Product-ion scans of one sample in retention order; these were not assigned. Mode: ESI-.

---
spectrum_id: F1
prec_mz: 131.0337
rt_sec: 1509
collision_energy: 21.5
x: [131.0338,124.8906,113.9248,102.0682,99.9242,87.0435,85.0643,70.1044]
intensity: [0.44,0.16,1.00,0.19,0.67,0.55,0.27,0.36]

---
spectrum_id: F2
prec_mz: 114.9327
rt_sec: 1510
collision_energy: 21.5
x: [114.9327,99.9243,97.9296,71.0487,68.9942]
intensity: [1.00,0.38,0.13,0.04,0.38]

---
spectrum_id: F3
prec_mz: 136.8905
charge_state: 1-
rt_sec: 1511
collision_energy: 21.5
x: [136.8905,93.0443,93.0330,75.0974,70.9638,69.9188,69.9146,67.9519]
intensity: [1.00,0.03,0.09,0.02,0.02,0.21,0.04,0.02]

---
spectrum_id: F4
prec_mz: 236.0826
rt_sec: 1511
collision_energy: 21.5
x: [236.0813,212.0847,180.8602,178.0399,176.0246,174.0083,148.8944,143.8805,103.9189,91.9299,53.0141]
intensity: [0.29,0.13,0.12,1.00,0.81,0.27,0.13,0.13,0.25,0.26,0.12]

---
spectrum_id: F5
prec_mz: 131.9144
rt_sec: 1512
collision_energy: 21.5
x: [115.9193,100.9321,99.9242,67.9285]
intensity: [1.00,0.07,0.17,0.03]

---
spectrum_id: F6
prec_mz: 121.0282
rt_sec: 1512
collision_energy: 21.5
x: [121.0282,97.2643,91.2989,71.3827,69.8036,59.1724]
intensity: [1.00,0.05,0.04,0.04,0.56,0.04]

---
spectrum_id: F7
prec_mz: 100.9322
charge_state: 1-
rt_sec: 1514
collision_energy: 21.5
x: [100.9321,58.0020]
intensity: [1.00,0.01]

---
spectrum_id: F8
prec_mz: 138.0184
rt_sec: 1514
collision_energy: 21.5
x: [138.0184,108.0202,57.0854,56.9323]
intensity: [1.00,0.09,0.04,0.04]

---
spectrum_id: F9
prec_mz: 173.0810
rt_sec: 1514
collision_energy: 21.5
x: [173.0808,132.1563,129.8781,125.0033,111.0803,99.9242,70.1026,70.0984,59.0121]
intensity: [1.00,0.08,0.19,0.08,0.45,0.12,0.54,0.19,0.13]

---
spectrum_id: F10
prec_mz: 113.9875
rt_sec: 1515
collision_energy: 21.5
x: [113.9877,97.9298,69.9976,68.9942]
intensity: [0.17,0.03,0.84,1.00]

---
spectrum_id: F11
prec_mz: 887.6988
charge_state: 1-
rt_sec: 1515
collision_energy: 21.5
x: [409.2238,293.1158,173.0165,158.2623,121.7671,102.6007,85.8569,80.7100,70.8157]
intensity: [0.21,0.19,0.18,0.18,0.16,0.18,0.20,0.21,1.00]

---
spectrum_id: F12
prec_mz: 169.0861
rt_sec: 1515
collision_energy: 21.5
x: [169.0860,130.0066,125.0958]
intensity: [0.31,0.07,1.00]

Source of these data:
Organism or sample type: Solanum lycopersicum
MS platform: Thermo Q Exactive Plus Orbitrap
Treatment: control (no waterlogging)
Extract: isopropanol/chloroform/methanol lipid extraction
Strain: Moneymaker
Material: roots
Method: C30 reversed phase, negative mode
Project: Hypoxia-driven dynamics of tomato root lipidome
